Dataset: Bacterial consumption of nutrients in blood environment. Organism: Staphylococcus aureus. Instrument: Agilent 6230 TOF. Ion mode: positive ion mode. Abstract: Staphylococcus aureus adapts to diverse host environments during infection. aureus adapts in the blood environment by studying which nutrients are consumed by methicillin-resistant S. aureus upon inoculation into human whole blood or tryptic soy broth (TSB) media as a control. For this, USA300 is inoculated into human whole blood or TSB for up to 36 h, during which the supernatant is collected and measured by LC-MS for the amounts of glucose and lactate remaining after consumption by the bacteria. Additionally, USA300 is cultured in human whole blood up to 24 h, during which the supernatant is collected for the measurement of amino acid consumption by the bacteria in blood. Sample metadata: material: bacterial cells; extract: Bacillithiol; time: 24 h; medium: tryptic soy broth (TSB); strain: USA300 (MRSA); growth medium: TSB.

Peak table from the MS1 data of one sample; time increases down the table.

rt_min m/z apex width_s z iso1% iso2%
11.21 492.356 1.1e4 6 - - -
11.21 470.376 1.0e4 7 - - -
11.21 945.672 7.4e3 5 - - -
11.21 923.690 6.7e3 4 - - -
11.21 495.328 6.7e3 4 - - -
11.21 431.175 6.3e3 17 - - -
11.23 253.136 1.5e4 7 - - -
11.23 415.396 7.4e3 4 - - -
11.23 436.217 6.3e3 23 - - -
11.24 184.148 3.8e4 9 - - -
11.24 290.143 2.3e4 5 - - -
11.24 277.173 2.3e4 9 - - -
11.24 324.194 1.4e4 13 - - -
11.24 369.252 1.0e4 38 - - -
11.24 285.082 6.1e3 19 - - -
11.26 327.144 6.9e3 5 - - -
11.26 425.189 6.3e3 5 - - -
11.26 153.079 6.2e3 66 - - -
11.28 264.109 3.0e4 6 - - -
11.28 143.119 2.0e4 121 - - -
11.28 156.075 1.8e4 11 - - -
11.28 625.447 1.2e4 8 1 47 -
11.28 252.173 1.2e4 8 - - -
11.28 750.345 1.1e4 4 - - -
11.28 542.261 7.9e3 9 - - -
11.28 348.124 6.5e3 5 - - -
11.29 315.307 3.5e4 5 1 23 -
11.29 231.191 2.0e4 5 - - -
11.29 321.150 1.1e4 48 - - -
11.29 350.192 8.0e3 5 - - -
11.29 556.283 7.4e3 32 - - -
11.29 466.241 7.2e3 4 - - -
11.29 202.219 6.7e3 32 - - -
11.29 293.178 6.6e3 29 - - -
11.31 1010.424 4.0e4 6 1 46 -
11.31 396.168 3.7e4 6 - - -
11.31 191.107 2.1e4 7 - - -
11.31 303.126 2.0e4 55 - - -
11.31 277.069 1.6e4 45 - - -
11.31 966.464 9.5e3 6 - - -
11.31 413.164 8.5e3 4 - - -
11.31 988.444 7.4e3 4 - - -
11.33 879.445 9.2e3 8 1 58 -
11.33 152.582 6.8e3 10 - - -
11.33 381.204 6.7e3 27 - - -
11.34 170.133 3.9e4 6 - - -
11.34 340.156 3.2e4 5 - - -
11.34 159.590 2.3e4 5 - - -
11.34 188.612 1.2e4 5 - - -
11.34 362.140 1.2e4 5 - - -
11.34 1067.446 1.1e4 5 - - -
11.34 889.376 9.6e3 5 - - -
11.34 299.053 7.5e3 53 - - -
11.34 578.256 6.7e3 4 - - -
11.34 104.071 6.0e3 127 - - -
11.36 367.179 4.3e4 5 - - -
11.36 435.242 2.5e4 5 - - -
11.36 413.273 2.1e4 8 - - -
11.36 679.320 1.3e4 8 1 43 -
11.36 739.337 1.3e4 5 - - -
11.36 373.349 1.2e4 5 - - -
11.36 507.226 9.8e3 84 - - -
11.36 810.374 9.3e3 6 - - -
11.36 624.327 8.3e3 8 - - -
11.38 468.225 2.9e4 5 1 25 -
11.38 266.170 1.1e4 8 - - -
11.38 393.313 1.0e4 7 - - -
11.38 264.183 8.3e3 7 - - -
11.38 312.232 6.3e3 13 - - -
11.39 267.156 1.6e4 8 - - -
11.39 251.122 1.1e4 14 - - -
11.39 325.114 7.6e3 5 - - -
11.39 213.122 6.7e3 21 - - -
11.41 454.212 1.5e4 6 - - -
11.41 695.318 8.2e3 5 - - -
11.41 191.109 7.7e3 6 - - -
11.41 429.177 7.6e3 23 - - -
11.43 438.220 1.1e4 5 - - -
11.43 99.041 1.1e4 66 - - -
11.43 245.164 7.1e3 6 - - -
11.44 269.111 1.3e4 10 - - -
11.44 509.254 1.0e4 9 - - -
11.44 722.328 6.0e3 4 - - -
11.46 322.111 2.0e4 5 - - -
11.46 544.161 8.2e3 44 - - -
11.46 867.395 7.8e3 4 - - -
11.46 342.122 7.2e3 25 - - -
11.46 794.331 6.9e3 57 - - -
11.46 142.094 6.3e3 29 - - -
11.48 166.135 2.7e4 13 - - -
11.48 165.106 2.1e4 72 - - -
11.48 186.163 1.7e4 8 - - -
11.48 664.119 1.3e4 19 1 33 -
11.49 168.104 1.6e4 54 - - -
11.49 412.153 9.9e3 55 - - -
11.49 580.301 8.5e3 5 1 46 -
11.49 686.101 8.1e3 19 - - -
11.49 325.110 7.7e3 25 - - -
11.49 402.214 7.7e3 7 - - -
11.49 174.160 6.0e3 16 - - -
11.49 403.211 5.9e3 57 - - -
11.51 207.065 2.8e4 70 - - -
11.51 447.180 7.6e3 53 - - -
11.51 541.262 7.3e3 4 - - -
11.51 408.314 6.2e3 7 - - -
11.51 525.281 6.1e3 16 - - -
11.53 288.198 3.3e4 5 - - -
11.53 205.120 2.9e4 4 - - -
11.53 111.042 2.6e4 69 - - -
11.53 148.132 1.4e4 9 - - -
11.53 94.065 7.8e3 66 - - -
11.53 285.081 7.3e3 22 - - -
11.53 217.011 6.3e3 69 - - -
11.54 265.134 2.0e4 7 - - -
11.54 125.105 1.6e4 7 - - -
11.54 681.334 1.3e4 7 1 46 -
11.54 265.183 1.1e4 49 - - -
11.54 322.193 1.1e4 6 - - -
11.54 135.112 7.9e3 17 - - -
11.54 208.149 7.3e3 10 - - -
11.54 293.185 6.9e3 12 - - -
11.54 365.188 6.9e3 68 - - -
11.54 216.928 6.0e3 105 - - -
11.56 110.058 3.5e4 52 - - -
11.56 348.308 1.2e4 6 - - -
11.56 304.125 1.0e4 10 - - -
11.56 232.136 8.8e3 4 - - -
11.56 541.254 8.0e3 11 - - -
11.58 212.180 4.6e4 8 - - -
11.58 341.119 3.9e4 50 - - -
11.58 749.398 1.8e4 7 - - -
11.58 751.391 1.3e4 6 - - -
11.58 752.379 1.2e4 7 1 37 -
11.58 281.181 1.0e4 19 - - -
11.58 430.168 1.0e4 51 - - -
11.58 757.446 9.1e3 9 1 47 -
11.58 199.996 7.0e3 141 - - -
11.58 213.180 6.1e3 17 - - -
11.58 358.234 6.0e3 7 - - -
11.59 543.157 3.3e4 51 - - -
11.59 357.222 3.2e4 7 2 38 -
11.59 158.967 1.5e4 68 - - -
11.59 351.065 1.2e4 58 - - -
11.59 637.308 8.9e3 8 - - -
11.59 429.172 7.4e3 16 - - -
11.59 779.434 7.4e3 9 - - -
11.59 295.211 6.5e3 17 - - -
11.59 440.224 6.2e3 29 - - -
11.59 148.075 5.9e3 13 - - -
11.61 210.117 1.3e4 40 - - -
11.61 338.211 1.0e4 6 - - -
11.61 586.433 8.5e3 6 2 79 -
11.61 597.420 7.0e3 6 2 61 -
11.63 274.182 5.2e4 6 1 18 -
11.63 169.089 4.0e4 61 - - -
11.63 724.338 1.9e4 6 1 43 -
11.63 296.166 1.9e4 6 - - -
11.63 437.245 9.3e3 70 - - -
11.63 389.142 8.4e3 9 - - -
11.63 339.214 7.9e3 35 - - -
11.63 578.230 5.9e3 5 - - -
11.64 795.373 1.5e4 7 1 44 -
11.64 322.198 1.0e4 4 - - -
11.64 679.384 9.4e3 8 - - -
11.64 347.235 7.8e3 4 - - -
11.64 465.364 7.1e3 4 - - -
11.64 136.126 6.1e3 29 - - -
11.66 460.129 2.2e4 6 - - -
11.66 416.165 1.3e4 8 - - -
11.66 657.399 8.7e3 6 - - -
11.66 720.205 7.3e3 5 - - -
11.66 518.086 6.7e3 6 - - -
11.66 316.230 6.5e3 27 - - -
11.66 258.085 6.5e3 6 - - -
11.68 200.045 4.7e4 6 - - -
11.68 219.090 4.6e4 5 - - -
11.68 236.107 2.9e4 5 - - -
11.68 438.147 1.7e4 6 - - -
11.68 268.135 1.1e4 5 - - -
11.68 377.100 9.9e3 4 - - -
11.68 214.125 8.1e3 5 - - -
11.68 375.112 7.3e3 49 - - -
11.68 314.287 7.1e3 4 - - -
11.69 183.164 2.5e4 8 1 16 -
11.69 431.174 8.2e3 23 - - -
11.69 630.435 6.4e3 4 - - -
11.71 320.145 1.1e4 12 - - -
11.71 397.228 9.0e3 32 - - -
11.71 331.207 6.0e3 10 - - -
11.73 577.351 3.8e4 6 - - -
11.73 278.694 2.0e4 6 - - -
11.73 281.188 1.0e4 11 - - -
11.73 481.272 9.0e3 36 - - -
11.73 852.396 8.8e3 5 - - -
11.74 413.225 4.2e4 6 1 21 -
11.74 261.166 3.3e4 4 - - -
11.74 435.207 2.3e4 25 - - -
11.74 253.207 1.6e4 10 - - -
11.74 564.214 1.3e4 6 - - -
11.74 457.192 1.1e4 4 - - -
